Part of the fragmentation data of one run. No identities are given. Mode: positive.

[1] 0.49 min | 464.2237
mz  rel_int
86.0589  330
128.0697  65
159.0783  69
169.0954  75
173.0913  102
187.1068  307
199.1131  74
201.0897  90
215.1093  94
231.1344  999
232.1359  114
263.1056  94
264.1039  67
273.1446  75
332.1752  159
363.1763  222
364.1837  74
376.1568  82

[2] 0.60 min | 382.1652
mz  rel_int
84.9600  92
138.0235  88
156.0341  89
174.0446  55
184.0285  999
185.0306  67
202.0388  932
203.0415  65
220.0490  217
221.0553  20
283.0972  153
301.1075  24

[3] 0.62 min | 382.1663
mz  rel_int
84.9603  82
138.0231  55
156.0325  104
174.0451  80
184.0284  999
185.0319  73
202.0390  795
203.0409  40
220.0495  224
283.0961  165

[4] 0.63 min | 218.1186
mz  rel_int
78.9967  51
100.0753  77
122.0578  999
123.0442  54
128.0545  109
130.0673  92
136.9225  94
137.0594  322
138.0244  267
156.0118  100
156.0334  238
158.0575  50
172.0058  79
174.0433  121
178.0636  55
185.9836  85

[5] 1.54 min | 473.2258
mz  rel_int
116.0709  148
117.0806  31
195.0757  491
213.0874  37
223.0721  999
224.0762  128
232.1442  47
294.1446  64
322.1404  66
437.2023  41

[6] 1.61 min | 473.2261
mz  rel_int
116.0710  155
120.0456  21
166.0489  30
167.0826  25
179.0819  37
195.0764  632
196.0804  85
213.0851  32
223.0717  999
224.0754  133
225.0777  57
241.0811  43
294.1433  119
322.1399  74
323.1462  39

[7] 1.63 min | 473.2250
mz  rel_int
70.0656  44
72.0829  22
116.0706  234
117.0722  33
129.1031  22
166.0515  24
195.0764  690
196.0813  82
213.0871  70
223.0708  999
224.0751  150
232.1417  68
260.1391  25
276.1370  31
294.1463  117
322.1395  99

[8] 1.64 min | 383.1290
mz  rel_int
144.0790  42
159.0902  127
221.0149  482
222.0125  51
223.0299  999
224.0341  135
225.0286  430
239.0233  107
241.0366  143
243.0411  102
313.2058  35

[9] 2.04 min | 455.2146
mz  rel_int
116.0713  90
117.0727  35
120.0423  33
122.0599  30
161.0682  34
166.0491  42
167.0820  47
179.0831  36
195.0768  656
196.0807  73
213.0862  29
223.0709  999
224.0752  147
232.1450  21
294.1439  105
295.1436  26
322.1378  95

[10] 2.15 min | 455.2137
mz  rel_int
116.0710  130
120.0472  22
122.0605  38
166.0513  35
167.0816  28
179.0831  21
195.0768  857
196.0804  99
213.0858  30
223.0721  999
224.0747  174
225.0762  22
232.1463  31
294.1443  85
322.1405  43

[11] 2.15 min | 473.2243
mz  rel_int
116.0722  55
166.0497  35
187.1069  110
191.1196  28
195.0767  554
196.0809  70
215.1332  27
223.0717  999
224.0740  114
232.1465  32
241.0823  28
294.1486  126
295.1479  42
304.1294  27
322.1382  73
336.1550  30

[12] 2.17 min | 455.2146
mz  rel_int
116.0713  137
122.0587  25
133.0767  22
166.0510  30
167.0810  23
195.0768  717
196.0793  94
213.0890  24
223.0720  999
224.0740  121
232.1451  37
276.1379  22
294.1464  89
322.1396  67

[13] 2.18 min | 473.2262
mz  rel_int
116.0705  162
167.0835  72
187.1084  85
195.0781  700
196.0791  110
223.0726  999
224.0745  102
232.1378  80
322.1413  137
323.1394  55
415.1985  65

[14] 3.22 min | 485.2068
mz  rel_int
70.0662  100
86.0984  129
110.0693  87
116.0716  188
120.0799  59
129.1016  63
136.0750  92
173.0928  74
173.1285  97
187.1040  61
195.0764  520
197.1268  74
201.1203  72
223.0710  999
224.0752  133
228.1357  56
294.1471  135
322.1358  129

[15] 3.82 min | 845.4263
mz  rel_int
86.0945  57
116.0717  62
147.0759  86
173.0922  60
175.1194  81
193.0958  85
199.1839  93
203.1044  999
216.0985  84
227.1704  59
230.1155  108
262.1254  76
375.1989  64
511.2593  61
537.1479  63
541.2368  72
714.3385  68
808.0109  131

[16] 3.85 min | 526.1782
mz  rel_int
86.0976  28
120.0811  28
157.1324  31
214.9545  39
369.1822  41
387.1908  104
405.1980  89
406.1974  49
407.1207  35
423.2153  55
467.1425  60
485.1526  787
486.1546  170
487.1451  55
503.1638  999
504.1648  160
505.1571  69
523.2827  29

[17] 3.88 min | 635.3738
mz  rel_int
143.1192  76
175.1168  94
181.0498  84
185.1303  122
187.1450  999
197.1278  76
203.0291  101
215.1387  378
316.1120  87
339.2031  95
383.1975  83
453.1051  87
513.3157  347
514.3224  74
626.3908  121
627.4084  78
633.1395  93
633.3437  141

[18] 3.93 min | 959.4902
mz  rel_int
101.0703  58
216.0974  96
228.1362  83
229.1177  80
246.1442  124
262.1206  61
295.1414  137
313.1503  158
316.1513  44
333.1764  101
375.2020  55
412.2196  56
413.2056  60
430.2296  999
431.2338  217
432.2351  39
543.3172  87
758.4025  37

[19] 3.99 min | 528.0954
mz  rel_int
255.0656  190
256.0679  32
274.0392  357
275.0417  39
277.0472  999
278.0501  117
283.0435  219
284.0483  20
293.0124  39
311.0241  42
329.0345  61

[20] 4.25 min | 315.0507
mz  rel_int
95.0464  57
95.0842  44
119.0177  69
123.0095  45
153.0187  49
157.0667  68
161.0224  174
161.1373  45
181.0149  331
191.0173  45
211.0398  51
233.0438  67
259.0601  68
297.0348  54
315.0509  999

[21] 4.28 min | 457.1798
mz  rel_int
106.0671  33
124.0741  60
284.0970  44
285.1018  67
286.0959  38
288.1068  99
298.0875  34
316.1091  48
317.0694  81
318.0803  190
327.1348  49
332.0953  198
333.0529  37
333.1032  999
334.1073  366
335.1046  127
336.1068  36
457.1830  83

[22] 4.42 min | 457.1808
mz  rel_int
120.0796  25
124.0772  45
164.0757  24
166.0823  23
260.0759  61
266.0819  24
273.0802  22
274.0952  42
288.1052  43
316.1004  39
317.0729  35
318.0792  186
319.0840  31
332.0939  122
333.1035  999
334.1097  370
335.1083  111
457.1817  49

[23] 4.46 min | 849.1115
mz  rel_int
271.0586  476
272.0627  59
309.0074  324
310.0109  71
327.0182  307
328.0175  43
345.0292  434
363.0403  380
364.0414  79
444.0270  35
579.0599  999
580.0615  381
581.0726  56
594.0258  77
595.0301  89
597.0704  505
598.0721  157
808.0066  50

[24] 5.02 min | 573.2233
mz  rel_int
164.9228  48
166.0860  267
167.0875  23
180.1021  36
283.0619  340
284.0613  41
291.1687  33
355.2606  26
430.1251  23
448.0620  29
448.1395  999
448.2443  23
449.1443  260
450.1401  58
528.2041  36

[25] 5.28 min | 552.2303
mz  rel_int
136.9220  61
147.1192  68
163.1472  96
175.1060  81
201.1641  101
395.2275  653
396.2297  187
413.2400  841
414.2411  213
431.2475  231
449.2521  69
493.1931  999
494.1918  265
495.1917  131
511.2038  738
512.2073  203
513.2151  95
529.2122  295

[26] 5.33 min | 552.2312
mz  rel_int
107.0862  73
395.2266  969
396.2310  259
397.2663  75
413.2361  999
414.2390  219
431.2477  319
449.2551  86
493.1929  807
494.1978  256
495.1966  109
511.2046  990
512.2018  277
513.2073  111
529.2142  838
530.2180  292
531.2100  127
547.2209  160

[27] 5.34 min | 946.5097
mz  rel_int
129.0548  58
141.0173  55
147.0682  56
149.1320  44
175.1475  43
203.1788  47
207.1718  39
217.1968  42
339.2691  61
357.2795  999
358.2825  261
375.2931  62
423.3605  279
424.3653  118
441.3736  261
442.3805  81
599.3943  72
600.3956  51

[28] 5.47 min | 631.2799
mz  rel_int
329.1217  40
347.1245  81
425.2109  50
508.2221  33
629.4020  999

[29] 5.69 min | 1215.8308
mz  rel_int
819.5106  21
820.5096  22
823.5398  999
824.5436  497
825.5471  140
826.5480  33

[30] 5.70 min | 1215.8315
mz  rel_int
821.5259  118
822.5276  75
823.5390  999
824.5441  485
825.5452  114
826.5571  28

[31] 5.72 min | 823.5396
mz  rel_int
413.2649  319
429.2396  568
430.2444  506
431.2414  301
435.2469  999
436.2473  284
624.3643  260
624.8726  460
631.8531  426
632.3531  734
632.8571  431
633.3620  155
805.5198  550
806.5257  184
819.5017  155
820.5181  434
821.5236  531
823.5299  166

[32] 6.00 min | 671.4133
mz  rel_int
140.0705  106
161.1359  46
335.2028  53
633.3142  49
671.4149  999

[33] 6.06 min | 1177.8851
mz  rel_int
339.2691  99
340.2723  26
357.2799  999
358.2830  427
359.2860  55
375.2900  299
376.2931  80
393.3003  35
767.5824  50
768.5860  28
785.5927  245
786.5963  139
787.5995  38

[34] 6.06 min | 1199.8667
mz  rel_int
415.2829  999
416.2864  266
417.2894  45
433.2934  95
434.2966  24
807.5749  165
808.5784  87
809.5812  25

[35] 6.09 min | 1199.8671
mz  rel_int
413.2672  480
414.2708  140
415.2829  999
416.2865  254
417.2896  40
433.2939  96
434.2970  27
807.5751  136
808.5779  73
809.5823  21

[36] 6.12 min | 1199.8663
mz  rel_int
357.2824  22
413.2667  999
414.2714  274
415.2837  961
416.2859  219
417.2935  65
433.2895  44
434.2923  29
805.5511  25
806.5549  20
807.5741  134
808.5762  67

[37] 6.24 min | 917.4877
mz  rel_int
677.9791  81
917.4900  999

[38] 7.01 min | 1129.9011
mz  rel_int
191.1814  74
205.1946  53
209.1547  94
223.1685  75
249.1837  39
324.2749  44
341.2852  107
342.2928  63
343.2886  41
359.2979  999
360.3007  198
700.5706  44

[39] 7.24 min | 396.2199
mz  rel_int
185.0100  62
215.0558  70
241.0566  58
259.0625  60
321.2102  116
333.1539  82
334.1684  92
335.1672  434
336.1841  509
337.1833  999
338.1864  205
339.2193  144
351.1647  60
353.1780  188
354.1955  374
355.1936  798
356.1981  199
357.2260  59

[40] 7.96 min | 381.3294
mz  rel_int
111.0376  98
113.0169  58
127.0325  130
128.0336  69
129.0484  292
130.0462  36
145.0420  151
347.2932  56
363.3204  261
364.3245  83
365.2968  47
365.3297  37
381.3297  999

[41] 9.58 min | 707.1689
mz  rel_int
73.0463  18
123.0466  13
147.0182  12
209.0785  13
223.0634  26
237.1095  20
266.9976  12
268.9971  12
281.0550  17
283.0520  13
299.0712  14
301.0568  20
355.0661  35
356.0691  14
357.0721  17
358.0703  16
359.0262  22
707.1701  999

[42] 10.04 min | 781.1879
mz  rel_int
223.0636  36
225.0591  23
266.9989  18
285.0130  27
287.0037  19
299.0617  38
300.0628  20
301.0654  19
342.0227  17
343.0172  29
355.0704  57
356.0725  56
357.0658  79
359.0276  37
361.0302  18
372.1041  22
373.0999  17
781.1886  999

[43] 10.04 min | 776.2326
mz  rel_int
149.0457  98
223.0638  288
225.0405  86
266.9996  84
281.0508  229
285.0104  228
299.0615  258
341.0176  189
355.0697  999
356.0725  319
357.0713  194
359.0278  259
360.0319  82
371.1010  232
373.0920  114
429.0886  241
430.0865  113
445.1194  88

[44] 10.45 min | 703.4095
mz  rel_int
181.0850  45
195.0934  42
197.0767  32
277.0636  43
483.2309  73
497.2725  37
631.3318  31
645.3655  147
646.3737  54
647.3522  52
671.3868  999
672.3896  380
673.3882  87
685.4013  98
686.4014  45
701.3962  38
701.4362  47
703.4106  261

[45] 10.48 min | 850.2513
mz  rel_int
149.0441  71
223.0643  169
281.0517  188
285.0103  113
297.0817  82
299.0623  267
300.0645  87
341.0187  132
355.0699  999
356.0719  317
357.0699  186
359.0298  260
371.1021  295
372.1041  121
373.0932  74
429.0879  221
430.0893  87
445.1211  101

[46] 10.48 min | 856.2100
mz  rel_int
223.0668  73
299.0651  52
301.0606  43
343.0121  47
355.0713  98
356.0701  171
357.0680  197
358.0676  81
359.0288  63
361.0272  62
362.0272  54
371.1007  69
372.1018  57
373.0991  43
429.0916  43
431.0926  56
447.1213  43
856.2081  999

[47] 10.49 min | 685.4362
mz  rel_int
123.0408  51
163.0794  47
197.0789  48
209.0767  153
221.1145  46
237.1101  62
253.1083  70
269.1436  50
281.1310  67
295.1517  62
307.1547  49
311.1487  57
337.1588  51
341.1585  46
381.1868  56
683.3657  95
683.4232  96
685.4366  999

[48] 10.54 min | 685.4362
mz  rel_int
121.0608  67
123.0424  100
165.0491  70
181.0844  108
193.0830  71
209.0780  81
267.1168  60
279.1178  81
295.1525  80
381.1796  54
385.1814  60
625.5247  48
682.4095  60
683.4314  125
683.5250  53
683.5943  79
685.4396  999

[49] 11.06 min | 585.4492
mz  rel_int
107.9670  33
123.0433  45
132.9885  28
181.0858  31
193.0815  27
197.0791  30
209.0810  33
237.1093  28
267.1222  33
291.1508  28
311.1777  31
529.3889  94
530.3892  29
582.3705  106
583.3089  38
583.3665  44
583.4385  32
585.4481  999

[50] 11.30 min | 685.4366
mz  rel_int
685.4366  999

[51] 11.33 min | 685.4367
mz  rel_int
685.4365  999

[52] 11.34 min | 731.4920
mz  rel_int
69.0459  23
685.4387  21
686.4385  274
687.4429  999
688.4499  165
689.4517  28

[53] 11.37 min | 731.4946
mz  rel_int
69.0467  75
80.9477  39
123.0414  33
147.0017  29
190.0196  48
193.0838  36
209.0779  37
216.9192  39
223.0930  32
226.9499  63
237.1123  35
311.1440  29
686.4420  366
687.4434  999
688.4456  222
728.4118  29
728.4730  34

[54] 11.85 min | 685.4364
mz  rel_int
90.9766  27
103.0136  22
121.0659  22
123.0420  36
137.0572  23
158.9640  46
193.0868  24
197.0794  39
211.0950  21
216.9217  34
226.9524  43
237.1093  26
325.1638  28
341.1621  29
683.3500  20
683.4359  67
683.6220  33
685.4367  999

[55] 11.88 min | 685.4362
mz  rel_int
90.9768  36
123.0398  35
132.9911  22
158.9627  29
193.0860  21
209.0820  26
218.9195  24
226.9510  57
233.1147  22
251.1243  27
255.1214  22
295.1494  24
367.1647  22
682.5430  23
683.3544  29
683.4491  51
683.6249  23
685.4361  999

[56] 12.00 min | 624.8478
mz  rel_int
137.0587  28
158.9640  89
216.9222  134
218.9223  81
223.0903  29
226.9515  141
237.1057  27
331.9519  37
351.9725  25
393.9716  33
455.9862  23
475.9885  23
477.9960  46
540.0077  156
558.0114  53
621.4194  31
622.0273  999
623.0328  129

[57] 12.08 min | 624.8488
mz  rel_int
90.9764  32
158.9636  98
216.9219  123
218.9199  29
226.9515  172
393.9723  29
455.9917  25
475.9953  23
477.9908  46
540.0064  172
541.0124  25
558.0145  51
622.0289  999
623.0330  210

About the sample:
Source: Acinonyx jubatus
Mass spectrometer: maXis
Study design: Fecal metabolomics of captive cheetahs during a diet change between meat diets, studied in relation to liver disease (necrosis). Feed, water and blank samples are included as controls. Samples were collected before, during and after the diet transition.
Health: healthy
Method: C18 positive ESI maXis
Material: feces
Time: DAY 60
Project: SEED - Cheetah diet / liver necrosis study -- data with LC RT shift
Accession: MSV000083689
